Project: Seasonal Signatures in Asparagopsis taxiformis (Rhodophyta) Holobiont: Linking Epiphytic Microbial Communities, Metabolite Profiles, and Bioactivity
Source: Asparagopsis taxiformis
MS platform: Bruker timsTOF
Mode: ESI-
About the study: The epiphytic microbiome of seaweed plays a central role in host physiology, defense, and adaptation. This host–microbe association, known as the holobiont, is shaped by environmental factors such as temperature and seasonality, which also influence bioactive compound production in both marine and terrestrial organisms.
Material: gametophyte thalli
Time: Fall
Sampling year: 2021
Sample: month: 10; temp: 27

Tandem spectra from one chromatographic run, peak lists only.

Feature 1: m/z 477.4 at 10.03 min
strong (>30%): 138.1 164.0 389.3 434.3

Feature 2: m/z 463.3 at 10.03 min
strong (>30%): 251.1

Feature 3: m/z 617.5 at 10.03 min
strong (>30%): 363.2 531.4 532.4 601.5 602.5 617.5
medium (5-30%): 126.9 283.3 284.1 284.3 285.3 364.2 364.2 533.4

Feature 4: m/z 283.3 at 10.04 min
strong (>30%): 283.3
weak (<5%): 206.8 265.3

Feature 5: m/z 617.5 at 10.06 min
strong (>30%): 126.9 363.2 531.4 601.5
medium (5-30%): 283.3 364.2 365.2 532.4 533.4 601.4 602.4 603.4 603.5 617.5

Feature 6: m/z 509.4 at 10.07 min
strong (>30%): 363.2

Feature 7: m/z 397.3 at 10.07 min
strong (>30%): 337.3 397.3

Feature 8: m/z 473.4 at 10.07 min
strong (>30%): 473.3 473.4
medium (5-30%): 387.3

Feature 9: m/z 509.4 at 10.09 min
strong (>30%): 509.3

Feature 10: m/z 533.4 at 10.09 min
strong (>30%): 473.4 474.4
medium (5-30%): 475.4 533.4
weak (<5%): 126.9

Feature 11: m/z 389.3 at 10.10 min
strong (>30%): 329.3

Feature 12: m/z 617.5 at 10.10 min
strong (>30%): 363.2 364.2 531.4 532.4 601.5 602.5 617.5
medium (5-30%): 199.3 283.3 382.2 603.5

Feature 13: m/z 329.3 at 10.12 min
strong (>30%): 329.3
medium (5-30%): 283.3 311.3 312.3 313.3
weak (<5%): 221.2 284.3 314.3

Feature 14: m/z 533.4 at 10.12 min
strong (>30%): 473.4 474.4
medium (5-30%): 126.9 475.4 533.3

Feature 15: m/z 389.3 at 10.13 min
strong (>30%): 329.3

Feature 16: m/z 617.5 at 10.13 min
strong (>30%): 363.2 531.4 532.4 601.5 602.5
medium (5-30%): 126.9 283.3 364.2 533.4 603.4 617.5

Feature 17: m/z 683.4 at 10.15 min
strong (>30%): 222.0 606.4 683.4
medium (5-30%): 126.9 130.9 135.0 207.0 223.0 473.3 596.4 651.4 665.4 666.4

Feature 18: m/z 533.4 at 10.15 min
strong (>30%): 473.4 474.4
medium (5-30%): 126.9 475.4 533.3
weak (<5%): 473.4

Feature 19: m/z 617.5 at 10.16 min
strong (>30%): 363.2 531.4 532.4 601.4 602.5
medium (5-30%): 126.9 283.3 364.2 564.9 577.6 617.5

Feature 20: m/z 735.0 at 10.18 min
strong (>30%): 126.9
medium (5-30%): 328.3 689.0

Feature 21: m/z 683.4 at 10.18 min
strong (>30%): 222.0 683.4
medium (5-30%): 146.0 162.0 190.0 312.3 606.9

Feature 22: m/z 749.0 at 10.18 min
strong (>30%): 126.9
medium (5-30%): 689.0

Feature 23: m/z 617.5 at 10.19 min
strong (>30%): 126.9 363.2 364.2 531.4 601.4 602.5 617.5
medium (5-30%): 365.2 532.4 567.1 603.5

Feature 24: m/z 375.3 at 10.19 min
strong (>30%): 191.1

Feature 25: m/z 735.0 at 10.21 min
strong (>30%): 126.9
medium (5-30%): 689.0
weak (<5%): 328.3

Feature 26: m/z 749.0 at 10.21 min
strong (>30%): 126.9
medium (5-30%): 689.0 691.0

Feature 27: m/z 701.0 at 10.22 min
strong (>30%): 126.9 312.3 641.6 642.6
medium (5-30%): 227.0 313.3 476.3 496.3

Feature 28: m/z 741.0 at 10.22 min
strong (>30%): 126.9
medium (5-30%): 679.4 682.6 693.0 694.0

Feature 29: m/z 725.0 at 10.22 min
strong (>30%): 126.9
medium (5-30%): 255.2 281.0 457.3 677.4

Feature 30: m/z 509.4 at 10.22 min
strong (>30%): 133.1 138.1 509.3
